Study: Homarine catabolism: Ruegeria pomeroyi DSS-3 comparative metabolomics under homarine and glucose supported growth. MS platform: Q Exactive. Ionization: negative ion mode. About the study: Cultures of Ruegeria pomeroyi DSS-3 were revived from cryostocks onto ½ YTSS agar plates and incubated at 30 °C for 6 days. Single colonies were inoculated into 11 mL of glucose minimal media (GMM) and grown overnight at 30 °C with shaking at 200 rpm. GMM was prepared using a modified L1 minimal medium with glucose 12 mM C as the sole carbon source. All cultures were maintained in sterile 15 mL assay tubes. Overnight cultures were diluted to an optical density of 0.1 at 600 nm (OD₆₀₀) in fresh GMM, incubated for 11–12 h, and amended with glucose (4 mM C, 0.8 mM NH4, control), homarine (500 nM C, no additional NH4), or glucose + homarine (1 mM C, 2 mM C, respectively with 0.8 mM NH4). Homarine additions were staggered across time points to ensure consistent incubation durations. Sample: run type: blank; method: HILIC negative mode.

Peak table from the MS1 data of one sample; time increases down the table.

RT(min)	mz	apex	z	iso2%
2.62	66.0085	2.0e5	-	-
2.62	110.0429	5.9e4	-	-
2.62	135.0302	5.1e4	-	-
2.62	210.0781	3.6e4	-	-
2.65	114.9351	3.9e4	-	-
2.65	206.1624	3.9e4	-	-
2.67	265.1573	3.5e4	-	-
2.68	145.0510	3.2e5	-	-
2.68	65.9973	2.2e5	-	-
2.68	111.0552	2.1e5	-	-
2.68	134.0349	2.0e5	-	-
2.68	133.0509	2.0e5	-	-
2.68	99.0188	1.8e5	-	-
2.68	171.0668	1.8e5	-	-
2.68	100.9449	1.7e5	-	-
2.68	159.0667	1.7e5	-	-
2.68	131.0353	1.6e5	-	-
2.68	147.0666	1.5e5	-	-
2.68	138.0662	1.5e5	-	-
2.68	157.0510	1.5e5	-	-
2.68	93.0081	1.3e5	-	-
2.68	144.0557	1.1e5	-	-
2.68	173.0823	1.0e5	-	-
2.68	134.0713	9.9e4	-	-
2.68	161.0825	9.2e4	-	-
2.68	146.0714	8.9e4	-	-
2.68	198.0780	7.9e4	-	-
2.68	61.0164	7.4e4	-	-
2.68	160.0620	5.7e4	-	-
2.68	94.0286	5.6e4	-	-
2.68	190.0728	5.5e4	-	-
2.68	123.0665	5.4e4	-	-
2.68	174.0776	5.0e4	-	-
2.68	184.0621	4.9e4	-	-
2.68	133.0590	4.6e4	-	-
2.68	216.0886	4.6e4	-	-
2.68	61.0079	4.3e4	-	-
2.68	101.0344	4.1e4	-	-
2.68	132.0193	3.7e4	-	-
2.68	157.0112	3.7e4	-	-
2.70	61.0010	2.1e5	-	-
2.70	172.0621	8.5e4	-	-
2.70	135.0553	6.1e4	-	-
2.70	228.0888	4.2e4	-	-
2.70	160.0507	4.1e4	-	-
2.73	248.0797	5.8e4	-	-
2.73	148.0619	4.1e4	-	-
2.73	225.0889	3.9e4	-	-
2.74	127.0026	6.6e4	-	-
2.74	157.0862	4.2e4	-	-
2.74	166.9564	3.6e4	-	-
2.76	175.0618	1.1e5	-	-
2.76	179.0567	8.0e4	-	-
2.76	202.0727	7.3e4	-	-
2.76	72.9919	7.1e4	-	-
2.76	201.0887	3.6e4	-	-
2.78	214.0813	1.3e5	-	-
2.78	165.0773	6.2e4	-	-
2.78	98.0348	5.3e4	-	-
2.78	150.0299	4.6e4	-	-
2.78	79.0289	4.0e4	-	-
2.79	115.0025	5.1e4	-	-
2.79	85.0395	5.1e4	-	-
2.79	226.9091	4.0e4	-	-
2.79	123.9010	3.4e4	-	-
2.82	61.0155	6.7e4	-	-
2.82	100.0028	3.4e4	-	-
2.84	129.0547	3.9e4	-	-
2.85	164.0344	4.1e4	-	-
2.85	99.0552	3.6e4	-	-
2.85	188.9387	3.4e4	-	-
2.87	115.0057	5.3e4	-	-
2.88	119.0239	6.2e4	-	-
2.88	146.0350	5.2e4	-	-
2.90	90.0085	7.6e4	-	-
2.90	133.0397	4.0e4	-	-
2.92	80.9156	4.6e4	-	-
2.92	112.0392	3.7e4	-	-
2.98	67.0289	1.0e5	-	-
2.98	161.0824	7.1e4	-	-
2.98	115.0138	6.8e4	-	-
2.98	135.0302	5.0e4	-	-
2.98	110.0429	4.8e4	-	-
2.98	139.0503	3.5e4	-	-
2.99	61.0013	1.7e5	-	-
3.01	158.0715	4.2e4	-	-
3.01	94.0286	4.1e4	-	-
3.03	89.0133	4.9e4	-	-
3.06	202.0728	6.5e4	-	-
3.06	187.0616	5.3e4	-	-
3.06	84.0272	5.2e4	-	-
3.06	225.0889	5.2e4	-	-
3.06	148.0618	4.6e4	-	-
3.06	206.1624	4.4e4	-	-
3.07	76.9868	1.8e5	-	-
3.07	66.0085	1.3e5	-	-
3.07	69.0082	1.0e5	-	-
3.07	61.0164	7.1e4	-	-
3.07	133.9906	6.7e4	-	-
3.07	61.0044	5.0e4	-	-
